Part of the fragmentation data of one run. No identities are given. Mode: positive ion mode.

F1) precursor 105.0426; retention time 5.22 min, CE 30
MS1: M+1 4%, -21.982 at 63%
++++, 50-100%	101.9704 79.3837 50.1652 62.1048 73.0851

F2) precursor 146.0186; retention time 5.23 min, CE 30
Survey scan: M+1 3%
++++, 50-100%	86.0969

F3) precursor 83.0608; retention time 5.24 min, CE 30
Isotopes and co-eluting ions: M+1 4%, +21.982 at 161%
++++, 50-100%	83.0609
+, 0-4%	56.0502

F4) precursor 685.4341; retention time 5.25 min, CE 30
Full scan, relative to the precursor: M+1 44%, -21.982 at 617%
++++, 50-100%	685.4346
+, 0-4%	670.4116

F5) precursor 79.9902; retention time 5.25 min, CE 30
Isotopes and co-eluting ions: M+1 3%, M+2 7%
++++, 50-100%	53.0392
+++, 15-50%	56.0180

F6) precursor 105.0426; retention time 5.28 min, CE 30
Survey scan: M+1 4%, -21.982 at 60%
++++, 50-100%	63.5801 71.0059 66.8225 98.3081 59.1709 59.7555 70.3472 56.2482

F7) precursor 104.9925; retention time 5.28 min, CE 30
++++, 50-100%	61.0847 60.0814
+++, 15-50%	103.0545

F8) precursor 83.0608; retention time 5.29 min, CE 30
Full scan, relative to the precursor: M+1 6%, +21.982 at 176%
++++, 50-100%	83.0609
+, 0-4%	56.0501

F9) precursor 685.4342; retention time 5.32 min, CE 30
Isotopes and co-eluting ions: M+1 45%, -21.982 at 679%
++++, 50-100%	685.4347
+, 0-4%	670.4099

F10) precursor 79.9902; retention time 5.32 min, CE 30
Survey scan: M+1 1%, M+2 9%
++++, 50-100%	53.0392
+++, 15-50%	50.0210

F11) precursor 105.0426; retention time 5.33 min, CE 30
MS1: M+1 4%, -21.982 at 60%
++++, 50-100%	92.4218 69.6559 52.5539 54.0062 56.4539

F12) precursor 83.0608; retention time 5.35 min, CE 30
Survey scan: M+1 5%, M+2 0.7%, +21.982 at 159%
++++, 50-100%	83.0609
+, 0-4%	56.0501

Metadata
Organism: Mus musculus
Instrument: Thermo Q Exactive HF-X Orbitrap
Study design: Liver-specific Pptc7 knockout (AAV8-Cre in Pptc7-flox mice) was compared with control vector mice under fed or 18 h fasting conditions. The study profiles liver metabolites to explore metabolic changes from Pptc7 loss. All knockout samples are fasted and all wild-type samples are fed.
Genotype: wild type
Material: Liver
Treatment: fed (control)
Extract: acetonitrile/methanol/water 4/4/2
Method: HILIC positive mode
Data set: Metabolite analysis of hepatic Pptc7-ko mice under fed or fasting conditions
